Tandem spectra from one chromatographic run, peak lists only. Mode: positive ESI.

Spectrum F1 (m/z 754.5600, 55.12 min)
vs > 50 %: 364.296,365.273,366.295,390.316
s 20–50 %: 389.336,391.319,695.547,736.623
m 5–20 %: 571.503,613.619,694.645,735.635

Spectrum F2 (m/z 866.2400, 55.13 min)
vs > 50 %: 681.702,783.748
s 20–50 %: 184.043,355.120,357.114,372.109,373.171,431.244,432.240,784.763,805.757,806.637,807.488,808.674,847.780,848.798
m 5–20 %: 262.093,269.094,343.099,356.152,371.193,433.167,448.283,706.673,771.638,803.658,817.331,831.077

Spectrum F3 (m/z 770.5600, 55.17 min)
vs > 50 %: 629.601
m 5–20 %: 184.031,627.715,628.741,711.560
w ≤ 5 %: 630.265

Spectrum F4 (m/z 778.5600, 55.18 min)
vs > 50 %: 184.072
s 20–50 %: 386.275
m 5–20 %: 185.076,186.077,294.314,295.317,385.274,387.278,389.303,392.290,393.291
w ≤ 5 %: 91.054,93.070,95.085,105.070,119.085,121.100,159.117

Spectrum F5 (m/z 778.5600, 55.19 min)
vs > 50 %: 392.337,393.320,394.315
s 20–50 %: 386.319,387.326,390.316,760.649
m 5–20 %: 184.030,385.306,389.333,637.618,734.655,759.656
w ≤ 5 %: 391.347

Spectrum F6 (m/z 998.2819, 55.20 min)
vs > 50 %: 370.147,371.226,963.154,979.966,980.875
s 20–50 %: 355.178,429.166,503.208,782.733,953.931
m 5–20 %: 267.102,277.097,341.074,372.178,445.231,631.468,728.566,759.824,790.827,812.485,820.835,835.786,907.803,926.251,936.372,938.815,947.510,969.740

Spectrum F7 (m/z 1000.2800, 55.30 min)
vs > 50 %: 965.151
s 20–50 %: 355.084,429.121,430.021,431.126,505.030,576.694,796.685,911.955,956.737,964.051,981.983,991.487
m 5–20 %: 335.217,341.304,356.192,503.192,519.683,520.718,701.454,727.192,820.859,898.090,912.960,940.064,941.277,955.346,983.168

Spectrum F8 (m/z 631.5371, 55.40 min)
vs > 50 %: 613.592
s 20–50 %: 612.574
m 5–20 %: 267.232,342.420,344.389,347.337,351.261,377.458,550.486,555.397,571.615,572.688,573.602,586.596,595.647,614.571
w ≤ 5 %: 183.073,308.339,321.376,333.232,348.381,379.267,532.517,533.545,567.739,587.689,596.505,599.790

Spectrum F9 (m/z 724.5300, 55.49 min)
vs > 50 %: 364.305
s 20–50 %: 361.322,623.442
m 5–20 %: 600.586,679.540,681.567,706.612

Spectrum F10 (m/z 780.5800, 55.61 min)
vs > 50 %: 390.337,391.310
s 20–50 %: 392.300,762.644
m 5–20 %: 389.357,639.625,721.564,761.663
w ≤ 5 %: 184.035,393.315,394.313,720.617

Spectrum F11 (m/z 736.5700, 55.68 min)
vs > 50 %: 184.072
s 20–50 %: 185.076
m 5–20 %: 186.077

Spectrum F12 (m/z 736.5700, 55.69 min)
vs > 50 %: 184.019
s 20–50 %: 185.016
m 5–20 %: 185.983

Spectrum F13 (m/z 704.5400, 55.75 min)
vs > 50 %: 184.072,339.288,340.291,341.294
m 5–20 %: 185.076,267.286,313.272,314.275,315.279,364.259,365.263,366.265
w ≤ 5 %: 266.283,686.537

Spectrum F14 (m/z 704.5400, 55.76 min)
vs > 50 %: 364.289,365.270,366.271
s 20–50 %: 340.290,341.290,686.619
m 5–20 %: 184.020,339.305,390.302,391.290,392.294
w ≤ 5 %: 314.261

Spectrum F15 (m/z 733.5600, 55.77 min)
vs > 50 %: 184.055
m 5–20 %: 185.035,592.633,635.617
w ≤ 5 %: 715.671

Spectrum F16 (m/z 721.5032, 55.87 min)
vs > 50 %: 183.985
s 20–50 %: 580.696
m 5–20 %: 184.987,552.630,578.652,579.759,602.562,645.674,658.588,661.500,676.646,703.697,704.653
w ≤ 5 %: 186.240,465.392,483.264,551.533,597.575,662.420,663.519,665.599,702.603

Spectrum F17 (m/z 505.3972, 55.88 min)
vs > 50 %: 487.555
s 20–50 %: 283.087,447.225,460.428,488.403,489.285
m 5–20 %: 135.182,137.123,281.057,282.127,311.312,321.319,407.451,415.271,417.098,423.386,428.316,442.416,445.440,449.510,459.503,461.701,463.540,469.508,486.824,496.707
w ≤ 5 %: 272.285,362.345

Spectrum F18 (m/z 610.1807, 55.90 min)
vs > 50 %: 355.068
s 20–50 %: 221.083,285.009,299.061
m 5–20 %: 149.044,239.094,281.050,344.975,400.983,415.035,418.994
w ≤ 5 %: 167.055,266.998

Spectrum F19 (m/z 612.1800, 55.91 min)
vs > 50 %: 355.069,357.066
s 20–50 %: 149.044,221.083,285.009,287.006,356.069
m 5–20 %: 151.041,167.054,222.084,223.080,239.094,241.091,281.050,282.050,283.048,286.009,299.061,300.061,301.058,401.983,402.981,417.033,420.991
w ≤ 5 %: 240.094,346.973,400.983,416.035

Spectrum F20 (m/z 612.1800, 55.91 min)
vs > 50 %: 355.101,357.114
s 20–50 %: 356.108
m 5–20 %: 281.053,373.105,579.206
w ≤ 5 %: 221.092,283.092,371.098,595.137

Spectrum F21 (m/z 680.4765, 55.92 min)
vs > 50 %: 662.593,663.501
s 20–50 %: 441.322,539.574,561.705,583.604,624.337,635.776
m 5–20 %: 184.135,297.153,311.191,353.964,365.269,568.374,584.626,599.637,616.937,617.664,620.909,634.634,645.454
w ≤ 5 %: 313.294,511.225,538.715,550.319,553.507,623.467,646.597

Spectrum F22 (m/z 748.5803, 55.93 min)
vs > 50 %: 183.974
s 20–50 %: 364.245
m 5–20 %: 385.260,730.577
w ≤ 5 %: 607.594,705.574

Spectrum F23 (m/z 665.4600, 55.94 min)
vs > 50 %: 609.477
s 20–50 %: 608.671
m 5–20 %: 552.430,553.399

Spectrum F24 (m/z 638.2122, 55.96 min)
vs > 50 %: 429.163,519.141,581.244,621.284
s 20–50 %: 283.221,355.025,582.300,619.511,620.621
m 5–20 %: 265.242,284.343,305.234,309.178,310.264,311.337,371.168,503.276,518.273,575.611,578.448,592.932,593.565,605.491
w ≤ 5 %: 281.161,312.260,356.374,557.397,592.277

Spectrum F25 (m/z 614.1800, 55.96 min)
vs > 50 %: 357.066,359.064
s 20–50 %: 149.044,221.083,223.080,287.005,301.057,355.068,356.069,358.066
m 5–20 %: 151.041,222.084,239.094,241.090,281.051,283.047,285.008,286.009,288.006,289.003,299.060,300.061,402.981,404.979,417.033,419.031,420.993,422.991

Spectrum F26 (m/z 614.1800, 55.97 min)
vs > 50 %: 357.084,358.080,359.069
s 20–50 %: 356.079
m 5–20 %: 283.074,355.106,581.157,597.017
w ≤ 5 %: 221.034,223.048,373.186,375.149

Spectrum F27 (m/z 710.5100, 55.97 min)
vs > 50 %: 496.267,497.270,552.329,553.333,609.394
s 20–50 %: 608.391
m 5–20 %: 292.299,495.264,551.325,665.457
w ≤ 5 %: 440.204,441.208

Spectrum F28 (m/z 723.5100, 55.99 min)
vs > 50 %: 599.558
s 20–50 %: 664.579
m 5–20 %: 184.110,577.581,608.417,625.658,663.563,665.491,705.611
w ≤ 5 %: 659.787,678.676,679.463,680.657,706.477

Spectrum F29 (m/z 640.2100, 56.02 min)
vs > 50 %: 283.186,311.099,431.188,521.355,622.364
s 20–50 %: 281.224,289.340,309.377,355.154,356.261,357.127,415.441,430.313,510.434,520.679,577.989,584.439,621.667,623.139
m 5–20 %: 324.970,327.398,384.821,493.734,523.764,547.533,582.496,593.530,595.642

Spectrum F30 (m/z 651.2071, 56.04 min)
vs > 50 %: 633.645
s 20–50 %: 341.362,377.378,595.519,606.520,632.618
m 5–20 %: 183.191,185.115,201.088,225.167,227.188,337.310,351.382,367.398,369.318,393.394,395.475,447.194,551.523,563.612,570.560,573.895,575.444,590.538,591.589,605.631,615.391,634.523

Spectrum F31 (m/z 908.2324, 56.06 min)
vs > 50 %: 355.068,356.068
s 20–50 %: 285.008,299.060,359.027,360.028
m 5–20 %: 149.044,223.062,225.042,266.993,281.049,282.050,283.019,286.008,300.060,305.979,341.016,342.017,396.160,429.091,430.091,551.304
w ≤ 5 %: 226.169,250.964,353.161,436.903,442.903,568.493

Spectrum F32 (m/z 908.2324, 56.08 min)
vs > 50 %: 355.068
s 20–50 %: 281.050,285.008,299.061,341.016,359.027
m 5–20 %: 149.044,223.062,225.042,305.979,371.097,429.087
w ≤ 5 %: 266.997

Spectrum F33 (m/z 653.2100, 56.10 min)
vs > 50 %: 295.295,341.389,369.309,634.711
s 20–50 %: 203.185,226.174,321.359,378.335,469.382,608.546,635.656,636.538
m 5–20 %: 157.070,181.148,193.106,194.960,211.235,227.182,233.179,265.161,342.310,355.251,395.350,424.514,549.093,589.756,590.983,637.388

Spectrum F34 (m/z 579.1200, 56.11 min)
vs > 50 %: 221.056,355.075,357.099,417.058
s 20–50 %: 223.124,281.080,283.045,356.215,416.083,491.060,560.627,561.523,562.528
m 5–20 %: 222.004,239.301,239.998,265.175,266.310,267.229,282.031,342.999,415.046,475.276,490.126,513.459,519.399,549.353,563.193

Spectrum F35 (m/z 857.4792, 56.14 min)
vs > 50 %: 195.035
s 20–50 %: 116.967
m 5–20 %: 184.072,305.979,306.980,674.515
w ≤ 5 %: 146.981

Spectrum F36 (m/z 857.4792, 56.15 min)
vs > 50 %: 194.982
s 20–50 %: 797.550,798.654
m 5–20 %: 305.930,672.638,839.843
w ≤ 5 %: 674.712,769.577,770.612,839.001

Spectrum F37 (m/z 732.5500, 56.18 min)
vs > 50 %: 184.035
s 20–50 %: 591.619,634.621
m 5–20 %: 463.254,633.581
w ≤ 5 %: 714.750

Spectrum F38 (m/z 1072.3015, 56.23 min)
vs > 50 %: 1038.119
s 20–50 %: 355.056
m 5–20 %: 281.008,282.073,341.001,342.002,356.028,371.065,429.157,430.091,445.109,503.123,504.113
w ≤ 5 %: 266.966,372.077,446.167,577.169,1036.515

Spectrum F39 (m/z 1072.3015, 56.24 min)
vs > 50 %: 1037.298
s 20–50 %: 355.066,429.128,503.140,1036.365
m 5–20 %: 266.959,281.059,340.999,371.103,445.107,577.227
w ≤ 5 %: 325.029,519.253,1021.428

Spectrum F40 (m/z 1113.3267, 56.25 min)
vs > 50 %: 610.739,628.785,690.631,749.730,911.953,1053.928,1068.818,1096.006,1097.105
s 20–50 %: 493.535,504.468,505.440,620.592,670.337,704.638,782.870,841.882,885.697,909.245,941.968,947.540,983.990,1012.520,1052.708,1054.951,1078.343,1078.985,1084.874

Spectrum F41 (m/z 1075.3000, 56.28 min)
vs > 50 %: 1040.220
s 20–50 %: 355.053,356.087
m 5–20 %: 281.090,341.214,344.072,357.117,429.327,430.202,431.103,432.180,445.147,503.089,504.308,506.095,1024.329,1038.686
w ≤ 5 %: 282.116,299.121,342.112,358.160,373.029,505.171

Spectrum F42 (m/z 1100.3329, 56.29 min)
vs > 50 %: 355.150,356.257,429.257,430.206,1038.346
s 20–50 %: 281.128,341.072,342.132,371.169,372.291,445.224,446.177,503.166,504.337
m 5–20 %: 251.045,252.028,265.251,267.003,268.032,282.060,325.093,415.147,416.153,519.237,520.318,577.233,578.130,726.254

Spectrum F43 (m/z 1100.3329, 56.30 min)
vs > 50 %: 355.091,429.046,503.134
s 20–50 %: 281.006,341.027,445.125,1037.239
m 5–20 %: 267.079,325.029,371.059,415.088,577.229,815.393
w ≤ 5 %: 250.856,356.001,429.718,504.076,519.239,725.285,799.395

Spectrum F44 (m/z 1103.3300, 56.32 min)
vs > 50 %: 355.044,356.114,357.044,504.187,1040.359
s 20–50 %: 281.122,283.021,325.043,341.042,371.137,430.124,431.196,432.088,445.206,446.225,503.198,505.297,1039.419
m 5–20 %: 223.062,268.068,282.290,343.058,358.042,372.029,401.094,447.322,580.099,801.137

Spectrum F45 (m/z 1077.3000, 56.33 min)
vs > 50 %: 1042.385
s 20–50 %: 1041.541
m 5–20 %: 281.158,355.062,356.066,357.076,358.074,373.248,429.169,430.153,431.135,432.160,504.175,505.103,506.130
w ≤ 5 %: 267.059,282.042,283.100,342.130,343.091,359.112,433.152,445.993,447.195,448.218,507.253,1026.259,1040.325

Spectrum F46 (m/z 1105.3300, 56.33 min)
vs > 50 %: 355.071,356.124,357.092,430.132,431.198,433.069,447.177,1042.238
s 20–50 %: 269.058,281.138,283.206,358.189,359.119,371.036,372.141,373.111,374.135,429.117,432.111,434.111,495.305,505.303,506.333,507.121
m 5–20 %: 282.085,325.995,341.947,579.196

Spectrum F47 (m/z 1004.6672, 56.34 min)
vs > 50 %: 948.738
s 20–50 %: 219.130,550.408,786.544
m 5–20 %: 325.325,365.232,384.270,466.398,494.312,568.351,602.517,616.490,618.315,640.389,646.650,674.505,696.462,730.606,752.573,780.646,808.449,820.588,834.672,836.593,892.603,930.628,946.694,986.833

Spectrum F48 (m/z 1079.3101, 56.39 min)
vs > 50 %: 1078.380,1079.254

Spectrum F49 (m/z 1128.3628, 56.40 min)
vs > 50 %: 1111.019,1112.017
s 20–50 %: 281.167,341.420,342.235,355.145,441.228,498.446,646.672,823.071,887.964,934.300,1071.853
m 5–20 %: 356.177,409.877,429.097,484.354,554.301,623.788,749.522,771.211,872.751,970.922,1000.807,1068.958,1083.721,1096.898,1113.399

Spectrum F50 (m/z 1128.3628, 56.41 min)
vs > 50 %: 505.252,743.618,744.704,1067.910,1110.263,1111.089
s 20–50 %: 341.217,355.117,421.262,527.425,564.736,807.630,843.709,887.066,1004.976,1039.916,1092.464,1095.563,1111.966
m 5–20 %: 285.111,577.628,701.677,773.648,808.569,821.790,969.963,971.879,1069.056

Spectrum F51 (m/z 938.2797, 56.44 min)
vs > 50 %: 355.063,429.212,889.345,903.245
s 20–50 %: 341.231,920.186
m 5–20 %: 281.107,445.208,503.035,519.095,607.580,616.382,653.598,671.175,674.581,678.712,756.737,789.057,795.872,814.777,851.325,856.690,887.685,920.814
w ≤ 5 %: 373.301,541.337,686.723,832.434

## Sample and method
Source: Mus musculus
Instrument: LTQ Orbitrap Velos
Study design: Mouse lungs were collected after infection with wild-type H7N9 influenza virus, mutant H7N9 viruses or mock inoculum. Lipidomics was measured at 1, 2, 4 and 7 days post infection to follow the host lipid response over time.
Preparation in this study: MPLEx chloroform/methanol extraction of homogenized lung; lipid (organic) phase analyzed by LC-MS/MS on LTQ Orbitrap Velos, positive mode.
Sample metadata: time: 1 days; material: lung; method: lipidomics LC-MS/MS positive mode, LTQ Orbitrap Velos
Title: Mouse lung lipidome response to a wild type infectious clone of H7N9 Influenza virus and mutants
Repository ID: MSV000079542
